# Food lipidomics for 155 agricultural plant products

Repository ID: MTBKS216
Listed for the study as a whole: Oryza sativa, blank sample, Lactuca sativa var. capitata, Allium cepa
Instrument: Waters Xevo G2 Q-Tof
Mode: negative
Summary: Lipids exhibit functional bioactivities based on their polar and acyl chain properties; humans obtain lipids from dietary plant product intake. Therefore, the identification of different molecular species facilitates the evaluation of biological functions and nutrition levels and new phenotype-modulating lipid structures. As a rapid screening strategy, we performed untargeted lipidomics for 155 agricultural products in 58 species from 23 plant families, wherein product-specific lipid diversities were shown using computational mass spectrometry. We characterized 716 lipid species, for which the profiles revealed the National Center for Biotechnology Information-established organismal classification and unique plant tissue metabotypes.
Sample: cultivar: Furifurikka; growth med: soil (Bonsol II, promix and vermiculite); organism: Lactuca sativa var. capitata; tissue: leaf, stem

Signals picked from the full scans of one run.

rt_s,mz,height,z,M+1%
185,824.5420,5.4e2,1,53
185,759.4696,2.3e2,-,-
185,221.8413,1.8e2,-,-
186,199.8056,5.5e2,-,-
186,833.5105,2.6e2,-,-
186,322.7135,2.1e2,-,-
186,199.8034,3.8e2,-,-
186,956.5272,4.5e2,1,60
187,999.5929,2.1e2,-,-
187,793.5166,1.9e2,-,-
187,930.6138,2.9e2,-,-
187,849.5255,2.5e2,-,-
187,757.4597,1.9e2,-,-
187,921.5749,1.8e2,-,-
187,180.8441,5.3e2,-,-
187,734.4752,3.6e2,-,-
187,137.0095,2.2e2,-,-
187,180.8365,5.2e2,-,-
187,805.5322,3.2e2,-,-
187,834.5373,3.1e2,-,-
187,776.5557,1.7e2,-,-
188,854.5363,3.4e2,-,-
188,1002.6381,5.8e2,-,-
188,693.4562,4.6e2,-,-
188,610.3851,3.0e2,-,-
188,813.4663,2.3e2,-,-
188,838.5298,6.6e2,-,-
188,826.4966,3.2e2,-,-
188,956.4896,1.8e2,-,-
188,195.8102,7.0e2,-,-
188,853.5197,5.0e2,-,-
189,828.5174,2.8e2,-,-
189,839.5320,6.4e2,-,-
189,805.5199,4.9e2,1,78
189,833.5293,4.1e2,-,-
189,843.5659,4.0e2,-,-
189,829.5011,2.4e2,-,-
189,816.5365,4.1e2,-,-
189,144.8815,2.6e2,-,-
189,791.5258,2.0e2,-,-
189,324.7087,2.3e2,-,-
189,136.0518,1.8e2,-,-
190,824.5346,3.2e2,-,-
190,822.5277,3.0e2,-,-
190,823.5336,2.7e2,-,-
190,1037.6140,1.9e2,-,-
191,842.4910,5.6e2,-,-
192,789.4946,5.6e2,-,-
192,905.4721,2.3e2,-,-
193,853.4830,6.5e2,-,-
193,963.3509,1.9e2,-,-
193,221.8400,1.8e2,-,-
194,836.5492,6.6e2,-,-
194,219.8468,4.6e2,-,-
194,122.0361,2.0e2,-,-
195,800.5407,5.0e2,-,-
195,872.5633,2.7e2,-,-
195,811.5135,2.0e2,-,-
195,320.7145,2.9e2,-,-
195,812.5107,1.7e2,-,-
195,194.9244,1.6e2,-,-
197,842.5731,4.2e2,-,-
197,860.5530,3.9e2,-,-
199,695.4626,5.5e2,-,-
199,671.4737,5.0e2,-,-
199,455.3527,3.9e2,-,-
199,672.4676,3.0e2,-,-
199,844.5697,2.0e2,-,-
200,123.0545,2.9e2,-,-
200,911.4467,2.3e2,-,-
200,665.4213,2.1e2,-,-
200,199.8048,4.1e2,-,-
200,912.5907,3.2e2,1,61
200,694.4445,2.3e2,-,-
201,693.4497,5.9e2,-,-
201,907.4992,3.5e2,-,-
201,771.5155,3.2e2,-,-
201,663.4438,1.7e2,-,-
202,837.5486,2.6e2,-,-
203,840.6872,3.6e2,-,-
204,636.4513,2.6e2,-,-
205,886.5737,4.7e2,-,-
206,697.4694,2.1e2,-,-
207,109.0413,7.1e2,-,-
207,805.4946,4.4e2,-,-
207,693.4617,2.6e2,-,-
207,672.4769,2.1e2,-,-
208,761.4964,3.1e2,-,-
208,837.4844,1.7e2,-,-
209,1555.0180,3.0e2,-,-
209,762.5275,2.7e2,-,-
211,938.6097,3.2e2,-,-
213,971.5479,6.1e2,-,-
215,355.3205,6.1e2,-,-
215,1025.5989,2.0e2,-,-
216,1521.0051,6.3e2,-,-
218,888.3609,1.7e2,-,-
219,771.5038,3.3e2,-,-
221,947.5752,1.7e2,-,-
223,722.4876,5.1e2,-,-
223,1513.9712,2.2e2,-,-
227,816.5255,5.1e2,-,-
227,1495.0117,2.2e2,-,-
231,1486.0052,3.0e2,-,-
231,889.3603,2.2e2,-,-
233,697.4816,7.0e2,-,-
233,771.5159,4.8e2,-,-
233,144.8842,2.8e2,-,-
235,758.4950,2.1e2,-,-
237,836.5561,6.6e2,-,-
237,804.5389,2.4e2,-,-
237,859.5603,1.8e2,-,-
239,1491.0541,3.3e2,-,-
241,1487.0279,5.8e2,-,-
241,1373.9749,3.9e2,-,-
241,1465.0421,3.7e2,-,-
241,849.5520,1.7e2,-,-
241,1519.0389,1.6e2,-,-
243,659.4708,6.6e2,-,-
243,1436.9894,2.0e2,-,-
243,1452.0360,1.9e2,-,-
244,695.4753,2.0e2,-,-
247,942.6252,3.5e2,-,-
247,864.5503,2.0e2,-,-
248,109.0433,4.1e2,-,-
248,1438.0150,3.0e2,-,-
249,817.5835,5.0e2,-,-
249,918.6301,4.6e2,-,-
249,1557.1166,3.3e2,-,-
249,852.5812,2.2e2,-,-
250,1583.1205,5.0e2,-,-
250,1490.0636,3.6e2,-,-
252,661.4836,3.9e2,-,-
252,615.4967,1.9e2,-,-
253,950.4895,4.6e2,-,-
254,1466.0556,5.8e2,-,-
254,1498.0743,5.0e2,1,111
254,1586.1393,3.4e2,-,-
254,1519.0934,2.1e2,-,-
256,768.5522,6.5e2,-,-
257,1526.1267,3.8e2,-,-
257,773.5362,3.1e2,-,-
257,142.8818,2.0e2,-,-
258,833.5226,3.6e2,1,70
258,821.5626,2.9e2,-,-
258,983.5029,2.1e2,-,-
260,968.5027,4.5e2,-,-
260,811.5444,4.4e2,-,-
260,812.5589,3.6e2,-,-
260,1002.6368,2.5e2,-,-
260,776.5459,3.7e2,-,-
260,845.5652,3.7e2,-,-
260,693.4596,3.6e2,-,-
260,932.6559,2.2e2,-,-
260,1471.0489,1.7e2,-,-
261,839.5804,4.8e2,-,-
261,182.8386,2.5e2,-,-
261,701.5095,2.4e2,-,-
261,1497.0835,1.9e2,-,-
262,838.5629,5.6e2,-,-
262,856.5898,3.9e2,-,-
262,672.4581,3.1e2,-,-
263,590.4965,5.9e2,-,-
263,843.5821,4.6e2,-,-
263,617.5100,5.2e2,-,-
263,831.5868,4.6e2,-,-
263,600.5257,4.5e2,-,-
263,137.0109,3.3e2,-,-
263,1558.1148,2.5e2,-,-
263,923.5132,2.3e2,-,-
263,125.0372,2.0e2,-,-
263,1560.1291,1.7e2,-,-
263,1550.0860,1.6e2,-,-
264,753.5484,6.2e2,-,-
264,1584.1277,3.8e2,-,-
264,871.5945,2.1e2,-,-
264,671.4651,4.0e2,-,-
264,843.5577,3.7e2,-,-
264,582.5083,3.5e2,-,-
264,694.4560,1.8e2,-,-
265,943.6400,5.9e2,-,-
265,109.0428,5.3e2,-,-
265,744.5577,3.0e2,-,-
265,924.5149,2.9e2,-,-
265,669.4566,1.8e2,-,-
266,1005.5325,5.8e2,-,-
266,992.6615,5.7e2,-,-
266,1024.5189,2.7e2,-,-
267,199.8083,2.1e2,-,-
267,1036.5079,2.0e2,-,-
268,195.8139,5.6e2,-,-
268,1094.3888,5.4e2,-,-
268,1007.5405,2.8e2,-,-
268,1016.5346,2.5e2,-,-
270,1017.5318,3.0e2,-,-
270,1039.5427,2.5e2,-,-
270,999.5512,2.2e2,-,-
270,994.5353,2.5e2,-,-
270,1592.9712,1.9e2,-,-
271,1020.5232,5.5e2,1,100
271,976.5143,4.3e2,-,-
272,975.5311,2.9e2,-,-
274,829.5867,6.9e2,-,-
274,815.5526,6.8e2,-,-
274,693.4452,4.2e2,-,-
274,947.6782,4.1e2,-,-
274,794.5480,3.7e2,-,-
275,109.0408,5.6e2,-,-
275,821.5713,5.0e2,-,-
275,671.4651,4.5e2,-,-
275,856.5317,3.3e2,-,-
275,1591.1466,1.7e2,-,-
275,847.5867,4.8e2,1,49
275,852.5908,4.6e2,-,-
275,833.5787,3.9e2,-,-
275,899.5923,2.0e2,-,-
276,714.5094,4.1e2,-,-
276,584.5285,4.0e2,-,-
276,476.3802,3.9e2,-,-
276,824.5521,3.2e2,-,-
276,868.6030,3.0e2,-,-
276,672.4556,2.9e2,-,-
276,822.5653,4.4e2,-,-
276,873.5839,3.4e2,-,-
276,813.5708,2.2e2,-,-
276,1590.1882,1.6e2,-,-
277,739.5274,5.4e2,-,-
277,812.5431,2.9e2,1,69
277,1016.6689,2.2e2,-,-
277,574.4986,2.2e2,-,-
277,127.0513,2.1e2,-,-
277,123.0598,1.7e2,-,-
278,882.5545,5.8e2,1,45
278,870.5865,2.6e2,-,-
278,601.5069,1.6e2,-,-
278,144.8822,2.9e2,-,-
278,689.5071,1.9e2,-,-
279,934.5055,4.9e2,1,85
279,695.4742,6.7e2,-,-
279,823.5649,2.5e2,-,-
279,182.8359,2.4e2,-,-
279,833.5360,1.9e2,-,-
280,795.5572,3.8e2,-,-
280,755.5716,2.0e2,-,-
280,694.4654,1.8e2,-,-
280,859.6178,3.9e2,-,-
280,106.0416,1.8e2,-,-
280,869.5792,1.6e2,-,-
281,671.4715,6.4e2,-,-
281,822.5491,5.3e2,-,-
281,833.6048,2.9e2,-,-
282,858.6281,6.5e2,-,-
282,814.5622,4.4e2,1,61
282,696.4671,3.7e2,-,-
282,685.4776,2.8e2,1,37
282,991.6458,6.3e2,-,-
282,1036.5595,2.1e2,-,-
282,142.8819,1.8e2,-,-
283,199.8107,2.4e2,-,-
283,687.4908,1.8e2,-,-
283,975.5234,1.6e2,-,-
283,857.6186,3.4e2,-,-
283,1274.8734,3.2e2,-,-
283,1020.4898,2.6e2,-,-
283,976.5446,2.1e2,-,-
284,693.4545,4.7e2,-,-
284,993.5224,4.3e2,-,-
284,1021.5234,3.9e2,-,-
284,688.5674,3.5e2,-,-
284,195.8064,2.7e2,-,-
284,144.8770,2.3e2,-,-
284,1038.5458,2.1e2,-,-
284,1023.5232,1.6e2,-,-
284,817.5611,4.9e2,-,-
284,992.6664,4.7e2,-,-
284,1014.5427,4.0e2,-,-
284,1006.5523,3.8e2,-,-
284,1010.5300,3.4e2,-,-
284,671.5616,3.3e2,-,-
284,971.5152,3.1e2,-,-
284,697.4779,2.5e2,-,-
284,816.5711,1.6e2,-,-
285,197.8086,4.9e2,-,-
285,1005.4819,4.3e2,-,-
285,1002.5278,3.4e2,-,-
285,997.5329,3.3e2,-,-
285,1017.5397,2.4e2,-,-
285,671.4620,7.0e2,-,-
285,966.5368,5.0e2,1,62
285,844.5970,4.6e2,-,-
285,814.5540,4.5e2,-,-
285,879.5399,2.6e2,-,-
285,979.5287,2.2e2,-,-
285,1001.5397,1.7e2,-,-
286,856.6076,4.7e2,-,-
286,485.2812,2.1e2,-,-
286,983.5277,1.9e2,-,-
287,997.5101,3.6e2,-,-
287,715.5156,2.9e2,-,-
287,859.6179,2.5e2,-,-
287,919.6457,2.3e2,-,-
289,914.6112,6.5e2,-,-
289,996.4900,5.9e2,-,-
289,929.6553,5.2e2,-,-
289,995.4953,3.9e2,-,-
289,943.6697,3.1e2,-,-
289,768.5710,2.9e2,-,-
290,954.6530,5.7e2,1,44
290,489.3926,2.6e2,-,-
290,902.6751,2.4e2,-,-
290,843.5830,2.1e2,-,-
290,1558.1866,2.0e2,-,-
290,134.0363,1.6e2,-,-
291,880.5605,1.9e2,-,-
291,110.0362,1.7e2,-,-
291,1019.6879,1.6e2,-,-
291,661.5011,4.1e2,-,-
291,818.5675,3.9e2,-,-
291,968.5226,1.6e2,-,-
292,884.6406,3.7e2,-,-
292,812.5698,2.4e2,-,-
292,182.8387,5.5e2,-,-
292,844.5787,5.0e2,-,-
292,969.5273,3.3e2,-,-
292,697.4715,3.1e2,-,-
292,685.5019,2.8e2,-,-
292,928.6589,4.6e2,1,88
292,137.0288,3.0e2,-,-
292,794.5529,2.5e2,-,-
292,998.5074,2.2e2,-,-
292,1069.6382,2.0e2,-,-
292,947.5788,2.0e2,-,-
292,670.4598,2.0e2,-,-
292,452.3620,1.7e2,-,-
293,651.4756,5.3e2,-,-
293,322.7164,1.8e2,-,-
293,814.5628,6.5e2,-,-
293,672.4759,4.7e2,1,61
293,997.5265,3.9e2,-,-
293,847.5765,3.8e2,-,-
293,744.5477,3.6e2,-,-
293,685.4825,3.0e2,-,-
293,988.4821,4.2e2,-,-
293,857.6158,3.3e2,-,-
293,816.5771,1.6e2,-,-
293,826.5580,6.4e2,-,-
293,693.4509,6.2e2,-,-
293,689.5662,3.0e2,1,56
293,219.8473,2.5e2,-,-
294,954.4994,6.6e2,-,-
294,975.5401,2.1e2,-,-
294,197.8035,4.6e2,-,-
294,806.5794,3.3e2,-,-
294,825.5570,2.1e2,-,-
294,1020.5169,2.0e2,-,-
294,1004.5014,2.0e2,-,-
295,144.8813,2.7e2,-,-
295,742.5343,2.5e2,-,-
295,845.6157,2.1e2,-,-
295,994.5060,1.9e2,-,-
296,834.6203,6.1e2,-,-
296,833.5944,5.2e2,-,-
296,844.6480,4.8e2,1,52
296,843.5842,2.9e2,-,-
296,862.6409,2.8e2,-,-
296,999.5134,2.3e2,-,-
296,451.3505,4.9e2,-,-
296,949.5285,2.3e2,-,-
296,162.8359,2.1e2,-,-
297,654.5724,5.2e2,-,-
297,819.5536,1.7e2,-,-
297,197.8086,5.3e2,-,-
297,973.5443,2.7e2,-,-
297,798.5982,2.0e2,-,-
297,822.5858,3.3e2,-,-
297,873.6028,2.8e2,-,-
297,913.6665,2.2e2,-,-
298,701.5639,3.9e2,1,38
298,949.5136,2.6e2,-,-
298,160.8433,2.2e2,-,-
298,804.5715,6.1e2,-,-
298,655.5659,3.1e2,-,-
298,800.5478,1.8e2,-,-
298,840.5710,5.8e2,-,-
298,974.7115,5.1e2,-,-
298,672.4700,4.7e2,-,-
298,849.5996,3.3e2,-,-
298,684.5882,2.5e2,-,-
298,997.7043,1.8e2,-,-
298,792.5383,1.5e2,-,-
299,828.5795,5.2e2,-,-
299,938.5254,5.1e2,-,-
299,826.5584,4.9e2,-,-
299,195.8077,4.5e2,-,-
299,926.4981,4.4e2,-,-
299,970.5156,4.4e2,-,-
299,684.5766,2.5e2,-,-
299,805.5897,2.3e2,-,-
299,674.5520,5.0e2,-,-
299,182.8344,2.5e2,-,-
